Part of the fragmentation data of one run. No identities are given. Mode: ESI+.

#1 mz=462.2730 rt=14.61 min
105.0824 18
136.0576 35
291.1977 100
292.1973 23
333.2252 29
337.2385 38
408.2519 67
410.2679 27
412.2974 29
426.2582 33
428.2898 19
444.2613 54
445.2498 37
460.2066 35

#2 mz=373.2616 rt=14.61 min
105.0661 100
106.0709 38
119.0888 23
263.0888 22
319.2291 16
337.2515 21
345.0891 19
353.2430 16
355.2643 71
356.1576 19
356.2613 38
357.1432 15
371.2248 19
373.2666 88

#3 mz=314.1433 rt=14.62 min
97.0079 4
97.9954 5
99.0206 18
105.0653 7
126.0339 29
296.1305 100
297.1313 21
298.0419 6
298.1075 6
312.1838 4
314.1443 61

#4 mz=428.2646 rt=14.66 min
105.0685 16
107.0492 6
136.0593 30
275.1979 32
293.2070 14
337.2373 6
338.2485 6
355.2599 22
356.2717 13
373.2698 11
374.3026 7
412.2890 18
413.3175 7
428.2623 100

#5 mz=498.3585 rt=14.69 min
98.0910 9
105.0609 1
380.3303 44
381.3359 11
382.3363 2
426.2633 4
427.2636 1
444.2693 2
498.3566 100

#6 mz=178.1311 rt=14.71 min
103.0513 17
105.0676 100
106.0707 12
122.0906 3

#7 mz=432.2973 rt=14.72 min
105.0662 7
118.0479 1
120.0738 2
136.0616 13
279.2264 3
287.1578 2
295.2416 2
335.0727 2
342.2067 2
412.2980 3
413.2681 2
416.2964 2
430.2803 14
432.2925 100

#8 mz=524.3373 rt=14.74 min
105.0735 17
268.0849 9
319.2457 13
333.1772 11
337.2534 46
338.2484 14
412.2861 100
413.2872 24
430.2898 16
452.3141 24
470.3165 65
471.3273 16
488.3101 26
522.2287 13

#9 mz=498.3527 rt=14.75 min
98.0898 9
105.0684 2
281.2138 2
380.3301 39
381.3338 9
382.3384 2
408.2560 2
426.2632 7
427.2769 3
444.2761 4
445.2901 2
446.3163 2
496.2848 2
498.3538 100

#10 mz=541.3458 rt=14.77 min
328.1499 10
337.2510 35
397.2105 14
412.2829 100
413.2846 34
414.2892 10
430.2905 27
468.3004 10
470.3183 44
471.3264 10
488.3378 26
506.3473 16
524.3442 12
539.3271 16

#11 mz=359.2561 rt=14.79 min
104.0537 5
105.0662 29
106.0722 12
107.0729 5
289.1820 3
305.2128 3
323.2313 8
341.2445 100
342.2480 39
343.2380 3

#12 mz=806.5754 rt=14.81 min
323.2316 10
341.2478 100
342.2501 46
343.2551 5
359.2542 28
360.2566 14
377.2614 7
412.3054 64
413.3044 38
414.3025 6
772.5391 5
789.5456 21
790.5480 36
791.5409 9

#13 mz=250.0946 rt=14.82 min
91.0342 15
92.0441 21
93.0628 17
102.0403 15
103.0484 18
104.0471 34
105.0686 100
108.0675 19
109.0647 13
120.0657 12
121.0747 21
122.0866 21
129.0465 26
147.0929 15

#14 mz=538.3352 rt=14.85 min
105.0631 8
109.0895 5
319.2335 4
337.2552 25
338.2551 6
394.2663 8
395.2801 5
484.3047 100
485.3088 32
486.3160 8
502.3051 39
503.3058 10
520.3098 5
535.2796 5

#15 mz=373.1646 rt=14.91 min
103.0468 17
105.0691 100
106.0700 33
108.0345 18
137.0538 33
253.1030 18
270.1328 18
285.1131 49
311.2122 17
313.1370 81
314.1393 32
337.2115 27
354.1731 19
355.2666 34

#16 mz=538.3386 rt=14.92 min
105.0709 19
337.2408 23
355.2585 10
412.2647 9
484.3044 100
485.3033 41
486.3196 14
502.3018 47
504.3245 91
505.3392 39
522.1438 13
522.2345 9
523.3219 9
536.3099 14

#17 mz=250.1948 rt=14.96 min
103.0502 27
105.0667 100
106.0713 10
122.0926 9

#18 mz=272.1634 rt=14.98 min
91.0430 20
105.0657 100
107.0838 19
108.0792 19
117.0574 19
120.0880 17
121.0271 19
123.0834 21
253.1272 18
255.1898 20
256.2336 27
258.1276 23
259.0388 23
272.1608 34

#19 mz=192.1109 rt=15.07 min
103.0508 25
105.0689 100
106.0705 15
122.0940 11

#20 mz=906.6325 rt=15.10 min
338.2515 9
429.2963 48
430.3056 59
431.3061 24
447.3155 28
448.3044 23
449.3077 15
483.3320 33
484.3361 47
485.3382 20
500.3616 31
501.3579 56
502.3216 100
503.3295 37

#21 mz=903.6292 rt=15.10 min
337.2505 20
426.2994 19
427.2998 28
428.3050 14
429.3010 81
430.3005 12
447.3096 52
480.3293 29
481.3337 45
482.3336 27
483.3305 71
498.3602 14
500.3569 100
501.3621 17

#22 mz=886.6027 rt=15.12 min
337.2477 35
412.2831 36
426.2927 27
427.2968 28
429.2981 40
447.3067 51
462.3212 22
463.3176 28
465.3080 24
466.3119 46
480.3278 58
481.3310 76
482.3272 39
483.3326 100

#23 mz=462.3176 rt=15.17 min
103.0530 15
105.0716 13
109.0972 14
136.0564 100
291.1897 98
292.1847 14
337.2527 23
426.3022 14
427.3090 15
428.2743 16
442.2534 10
444.2633 75
445.2827 19
446.2661 16

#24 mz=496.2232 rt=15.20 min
105.0637 8
280.1422 100
281.1479 17
308.1364 51
335.2325 7
337.2498 19
355.2641 7
426.2977 96
427.3039 36
444.3157 44
445.2955 40
446.2995 14
462.3229 25
463.3144 7

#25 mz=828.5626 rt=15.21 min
307.2374 11
335.2331 16
353.2443 61
354.2493 18
369.2422 11
371.2587 25
389.2658 29
407.2787 100
408.2824 29
422.2900 32
423.2939 17
424.3034 76
425.3039 22
813.5467 11

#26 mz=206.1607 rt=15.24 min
103.0515 23
105.0672 100
106.0705 11
122.0937 6

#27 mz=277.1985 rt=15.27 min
93.0458 21
99.0490 29
103.0519 100
104.0571 39
105.0611 95
107.1010 30
108.0253 24
109.1091 34
110.0355 26
148.0975 24
219.0937 24
259.1787 75
261.1846 23
275.2354 24

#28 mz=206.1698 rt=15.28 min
102.0851 7
103.0513 80
104.0547 9
105.0688 100
106.0701 40
122.0940 48
123.0963 5

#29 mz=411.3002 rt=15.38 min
102.0863 9
103.0507 53
104.0539 5
105.0703 100
106.0704 59
122.0935 96
123.0951 13
206.1654 62
207.1640 46

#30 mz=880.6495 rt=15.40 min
337.2537 37
338.2484 32
429.2968 100
430.3074 66
447.3082 31
448.3042 58
449.3114 16
465.3129 18
483.3250 59
484.3349 63
485.3341 39
500.3627 77
501.3586 87
502.3888 32

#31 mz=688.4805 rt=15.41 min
105.0676 21
122.0946 20
123.1006 4
284.1029 17
319.2293 4
337.2484 7
353.2379 4
429.2949 40
430.2976 14
445.2913 5
447.3056 100
448.3105 29
465.3145 9
483.3342 11

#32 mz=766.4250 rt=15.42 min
264.1090 16
284.1024 100
285.1185 14
303.1224 6
305.1346 14
318.2315 23
358.0905 32
359.0859 7
376.1000 20
399.1100 14
505.3179 17
506.3391 7
563.2374 43
564.2377 14

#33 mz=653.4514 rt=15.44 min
105.0667 82
106.0714 8
122.0957 29
321.2595 5
339.2660 3
414.2967 100
415.2993 24
424.2977 5
430.2923 10
432.3065 53
433.3092 9
448.3033 8

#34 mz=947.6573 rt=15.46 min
414.3007 30
429.2942 100
430.2917 72
431.2908 26
432.3141 49
433.3213 18
447.3115 56
448.3100 57
466.3203 35
483.3378 85
484.3186 26
485.3334 36
500.3703 97
501.3646 39

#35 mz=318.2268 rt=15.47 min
105.0640 100
109.0609 17
111.0654 14
112.0232 16
133.0015 13
260.0901 13
274.1802 29
283.2018 15
290.1545 13
293.0528 17
301.0327 14
301.2094 25
316.1196 14
316.2534 13

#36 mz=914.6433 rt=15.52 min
354.2294 26
414.3083 65
415.3073 62
432.3174 93
433.3210 67
434.3352 54
453.1758 26
466.3173 100
468.3588 28
523.2011 41
570.2374 30
573.2059 40
604.2581 26
655.3101 25

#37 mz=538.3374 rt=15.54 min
105.0665 33
106.0708 5
319.2379 9
337.2531 24
338.2547 6
355.2670 4
412.2824 100
413.2851 36
414.2892 5
430.2946 13
431.2985 3

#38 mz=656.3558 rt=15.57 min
105.0666 27
266.0967 17
267.0665 9
295.2295 15
326.1538 21
328.1208 10
353.2342 14
373.1499 43
374.1373 9
414.2996 52
415.3049 12
432.3054 18
654.2341 9
656.3637 100

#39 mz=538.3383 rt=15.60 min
105.0666 39
293.2210 3
319.2366 8
337.2497 35
338.2561 6
355.2624 5
412.2859 100
413.2808 26
414.2802 5
430.2930 9
431.2920 4
466.3163 3
484.3424 7
520.3513 3

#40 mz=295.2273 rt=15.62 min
93.0635 40
97.0916 25
105.0727 24
107.0387 23
109.0602 22
116.0548 28
151.0840 26
262.1684 25
271.0954 30
277.2126 100
278.2095 27
279.0969 23
279.2267 28
280.3305 27

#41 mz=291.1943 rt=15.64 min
91.0450 63
95.0833 25
100.0271 29
105.0690 100
107.0369 47
115.0465 66
121.0871 29
122.0746 27
177.1149 29
262.2436 26
263.1989 23
273.1941 26
274.1840 51
289.1409 28

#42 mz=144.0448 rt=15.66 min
79.8721 5
112.0163 100
113.0259 70
118.4093 19
124.2338 19

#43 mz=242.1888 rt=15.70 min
91.0486 3
104.0610 4
105.0675 37
107.0615 5
107.1101 4
108.0787 3
109.0976 47
110.1034 6
116.0660 100
117.0729 10

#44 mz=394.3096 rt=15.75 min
98.0905 6
103.0502 8
105.0669 100
122.0939 8
394.3113 53

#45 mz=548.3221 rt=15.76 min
109.0825 53
116.0768 33
307.0901 40
319.2492 36
345.1206 67
362.0901 31
376.1238 39
412.2896 100
421.1852 50
450.2223 34
511.1700 36
545.3152 33
546.3047 69
548.3177 53

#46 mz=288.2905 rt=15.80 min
91.0460 1
94.0228 4
96.0423 2
103.0484 13
104.0577 1
106.0824 2
112.0352 7
113.0380 2
120.0776 13
122.0209 2
140.0325 1
241.0993 2
270.2791 2
288.2873 100

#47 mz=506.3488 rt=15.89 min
105.0672 6
107.0819 4
119.0823 3
321.2596 5
339.2707 8
340.2630 2
354.2781 7
355.2711 3
396.2940 2
470.3253 21
471.3335 7
488.3367 21
489.3336 6
506.3459 100

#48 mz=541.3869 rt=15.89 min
339.2631 3
470.3293 18
471.3303 6
488.3354 100
489.3394 30
490.3467 5
506.3450 35
507.3500 11

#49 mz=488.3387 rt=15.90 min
105.0566 9
109.0528 6
119.0822 6
280.1398 6
283.1097 7
325.1536 6
349.2251 6
353.2490 7
355.1599 6
469.1456 6
470.3473 6
472.2441 8
486.2426 20
488.3331 100

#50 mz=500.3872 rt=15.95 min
105.0693 48
117.0855 100
291.2100 30
309.2017 24
337.2513 24
353.2445 39
425.3135 20
426.3072 19
428.3037 19
429.2842 29
430.2946 19
447.3016 33
483.3490 57
498.2776 33

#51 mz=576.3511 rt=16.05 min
107.0795 5
111.0469 11
319.2400 9
337.2475 21
338.2598 5
347.1507 6
355.2648 5
412.2830 100
413.2874 16
430.2899 36
448.2968 7
574.1879 5
574.3121 7
576.3462 6

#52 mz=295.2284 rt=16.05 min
91.0493 16
103.0459 18
104.0387 14
105.0670 100
107.0738 19
108.0615 15
109.0945 17
111.9906 14
120.0882 11
121.0621 15
231.1995 12
277.2160 19
279.1565 12
280.2084 14

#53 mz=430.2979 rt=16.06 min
94.0295 32
105.0735 100
117.0670 61
136.0600 79
266.1043 35
266.2065 29
275.1927 30
325.1270 32
338.2666 28
367.1645 32
412.2935 41
413.2506 46
414.2824 46
428.2891 44

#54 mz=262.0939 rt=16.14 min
95.0787 11
97.0049 8
99.0200 29
109.0999 10
112.0186 4
113.0274 5
126.0354 100
127.0385 7
128.0335 4

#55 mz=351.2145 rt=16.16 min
105.0670 15
113.0273 4
144.0444 6
278.2120 7
279.1531 9
295.2343 4
296.2267 12
315.2188 5
324.1410 4
332.1316 4
333.2117 7
335.2200 15
349.1987 9
351.2120 100

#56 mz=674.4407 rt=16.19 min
293.2154 5
295.2285 4
313.2340 6
319.2450 11
337.2503 23
351.2093 7
353.2242 6
620.4013 100
621.4069 37
622.4097 9
638.4138 26
639.4183 14
656.4260 6
657.4395 5

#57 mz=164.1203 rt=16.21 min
103.0495 17
105.0674 100
106.0704 11

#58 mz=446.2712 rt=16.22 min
105.0668 13
262.0288 5
277.2252 7
306.2120 12
319.2357 9
337.2567 6
355.2484 5
399.1320 7
412.2743 10
414.2278 9
428.2851 8
430.2844 11
444.2827 6
446.2715 100

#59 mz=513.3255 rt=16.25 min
105.0357 49
106.0384 7
123.0438 12
295.2081 9
319.2386 10
337.2513 100
338.2535 23
355.2622 22
356.2645 10
459.2928 46
460.2956 9
477.3009 25
478.3042 10
495.3175 5

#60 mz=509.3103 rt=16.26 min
105.0677 15
319.2408 7
337.2514 25
355.2628 100
356.2645 16
373.2707 45
374.2654 17
396.2846 30
397.2920 7
438.2942 8
457.2985 8
472.3283 9
477.3099 7
489.3410 8

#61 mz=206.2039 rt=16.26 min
103.0508 25
105.0687 100
106.0702 13
122.0934 15

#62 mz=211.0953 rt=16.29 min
113.0369 3
115.0515 100
116.0527 13
139.0533 4
140.0494 23
141.0536 6
142.0628 5
168.0669 4
169.0766 8
211.0940 3

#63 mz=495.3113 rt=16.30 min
105.0653 9
303.0972 6
335.2241 31
336.2319 10
342.1183 5
353.2426 94
354.2507 28
355.2604 11
371.2562 100
372.2622 26
410.2522 8
436.1531 5
443.2840 8
461.2936 14

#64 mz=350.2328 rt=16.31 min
95.0775 8
103.0460 6
105.0671 67
106.0700 7
113.0261 14
124.0333 19
125.0358 6
277.2148 36
278.2151 14
295.2268 100
296.2305 31
313.2396 6
333.1609 5
350.2292 90

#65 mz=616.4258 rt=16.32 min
105.0680 100
106.0722 12
122.0940 13
206.1412 4
327.1930 8
355.2675 8
373.2770 12
413.1676 3
443.2827 4
582.2551 4
596.2349 5
598.1516 3
614.3433 4

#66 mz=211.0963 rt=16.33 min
113.0346 4
114.0403 3
115.0516 100
116.0519 13
139.0512 6
140.0486 35
141.0531 9
142.0621 6
167.0627 4
168.0706 7
169.0770 15
211.0965 6

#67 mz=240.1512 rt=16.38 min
91.0475 11
103.0505 25
105.0674 100
106.0697 9
122.0943 9

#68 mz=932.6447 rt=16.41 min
337.2412 20
355.2624 100
356.2674 21
373.2701 75
374.2692 24
470.3306 24
471.3323 21
506.3350 23
509.3093 90
510.3230 36
524.3560 42
525.3519 48
526.3500 34
528.3553 31

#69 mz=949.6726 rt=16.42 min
470.3116 65
471.3239 39
472.3304 21
488.3251 44
489.3376 72
506.3384 30
507.3521 35
508.3443 15
524.3513 100
525.3542 90
526.3600 43
542.3872 30
543.3515 17
546.3428 97

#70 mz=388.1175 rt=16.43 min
105.0638 18
270.0947 15
288.1003 33
298.1177 19
312.0956 18
314.0965 16
317.2107 15
326.1190 21
327.1180 34
343.1753 16
355.2560 51
370.1114 100
371.1142 32
388.1188 80

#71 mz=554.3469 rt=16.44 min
105.0351 79
337.2499 24
355.2894 17
357.2735 19
373.2574 17
396.3007 23
414.3013 30
501.3300 22
518.3286 58
519.3297 25
520.3251 21
536.3418 100
537.3402 21
552.2975 23

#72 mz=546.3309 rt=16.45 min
107.0750 33
120.0447 61
339.1190 37
346.1076 28
355.2622 100
356.2890 28
357.2661 33
366.1405 32
373.2873 67
374.2704 51
414.3024 34
426.1666 50
431.2649 38
529.3115 29

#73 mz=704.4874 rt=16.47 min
105.0701 8
267.0610 8
277.0331 9
277.2159 53
278.2140 11
295.0575 53
295.2098 22
296.0538 14
297.0800 9
337.2460 17
355.2611 100
356.2647 25
373.2704 88
374.2746 18

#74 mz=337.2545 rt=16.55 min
105.0681 34
113.0204 31
126.0357 27
137.0678 38
261.1463 33
267.1957 38
283.2264 48
295.1964 34
317.1607 31
319.0682 45
319.2391 70
321.1701 27
335.2490 42
337.2569 100

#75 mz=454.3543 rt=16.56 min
91.0419 30
105.0693 23
257.1112 15
280.1440 100
281.1434 22
302.1535 16
303.1128 22
308.1355 36
312.1375 16
340.1051 17
342.1833 16
355.2794 20
452.2289 15
452.3693 29

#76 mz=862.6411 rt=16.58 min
382.3109 7
400.3178 5
401.3250 3
454.3490 90
455.3522 100
456.3474 22

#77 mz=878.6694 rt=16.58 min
355.2550 45
356.2711 57
363.3042 54
364.3058 74
381.3181 86
382.3182 73
400.3276 92
417.3376 45
418.3403 64
470.3818 71
471.3830 80
472.3886 46
862.6442 72
863.6454 100

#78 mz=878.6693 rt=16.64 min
355.2638 45
356.2580 70
364.3017 60
381.3121 100
382.3167 91
399.3176 59
400.3285 54
417.3301 51
418.3388 54
454.3599 41
470.3832 86
471.3813 89
862.6456 63
863.6494 87

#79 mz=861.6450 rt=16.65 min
109.0985 4
280.1439 4
355.2573 3
356.2567 4
381.3137 10
382.3130 9
399.3315 7
400.3304 11
417.3325 6
418.3430 7
454.3507 100
455.2079 6
455.3520 45
456.3548 7

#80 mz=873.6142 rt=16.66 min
337.2539 20
355.2610 33
373.2809 21
381.3190 22
412.2856 61
413.2928 96
414.3008 26
430.2946 32
431.3057 100
432.3016 27
448.3023 73
449.3083 88
450.3036 27
470.3864 24

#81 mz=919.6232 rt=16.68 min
337.2465 15
338.2538 21
355.2706 17
412.2827 56
413.2820 77
414.2870 50
426.3306 15
494.3119 32
495.3105 54
496.3079 36
511.3378 51
512.3389 100
513.3409 63
516.2880 22

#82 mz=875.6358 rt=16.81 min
356.2574 11
399.2897 23
414.2956 56
415.3016 70
416.3115 27
432.3184 16
433.3136 21
434.3092 12
450.3157 63
451.3199 100
452.3199 31
453.3203 27
467.3424 10
468.3509 26

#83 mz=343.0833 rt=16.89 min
103.0518 4
105.0663 46
106.0736 5
118.0373 5
122.0910 4
281.0467 2
289.1782 3
291.1932 6
293.0275 2
293.2034 2
297.0451 2
325.1898 4
328.0503 4
343.0797 100

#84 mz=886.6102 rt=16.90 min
339.2633 20
355.2599 93
373.2722 19
382.2831 22
414.2943 53
415.2911 53
416.2949 18
432.3066 26
433.3040 41
450.3117 38
451.3154 71
453.3339 44
454.3128 100
455.3062 16

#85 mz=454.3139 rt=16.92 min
105.0703 5
337.2502 5
354.2722 5
355.2627 100
356.2675 24
357.2665 3
373.2729 36
374.2762 7
415.3005 4
416.3070 15
454.3165 5

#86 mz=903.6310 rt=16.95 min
414.2942 43
415.3015 59
416.3098 41
432.3113 16
433.3114 19
434.3196 14
450.3156 50
451.3231 100
452.3275 32
453.3421 15
454.3332 14
467.3553 20
468.3363 23
472.3000 16

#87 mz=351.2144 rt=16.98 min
99.0158 2
105.0662 6
123.0406 1
144.0400 2
296.2307 2
306.1640 1
310.2721 1
315.1815 2
321.1266 2
333.2009 3
334.2043 2
335.1235 1
349.1815 3
351.2138 100

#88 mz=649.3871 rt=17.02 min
119.0809 16
322.1791 15
351.2102 69
352.2237 24
353.2237 23
356.2634 28
391.3279 17
397.2937 23
409.3394 59
437.3299 100
438.3452 32
455.3471 69
456.3468 54
598.3206 18

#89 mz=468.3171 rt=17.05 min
105.0643 10
339.2646 11
355.2639 32
356.2622 9
373.2741 17
381.3170 32
382.3283 6
399.3207 28
400.3206 5
414.2984 100
415.3003 30
416.3011 8
417.3355 12
432.3104 13

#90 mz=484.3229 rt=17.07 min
105.0655 4
119.0821 3
337.2467 6
355.2629 100
356.2646 27
357.2742 4
373.2744 26
374.2725 6
412.2768 3
431.2925 4
447.3079 4
448.2967 3

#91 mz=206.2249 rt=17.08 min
103.0506 24
105.0681 100
106.0710 10
122.0936 10

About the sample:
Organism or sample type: Niallia circulans
Acquired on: micrOTOF-Q II
Preparation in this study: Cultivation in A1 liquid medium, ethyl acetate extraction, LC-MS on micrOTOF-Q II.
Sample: extract: ethyl acetate; medium: A1 liquid medium; material: culture extract
Data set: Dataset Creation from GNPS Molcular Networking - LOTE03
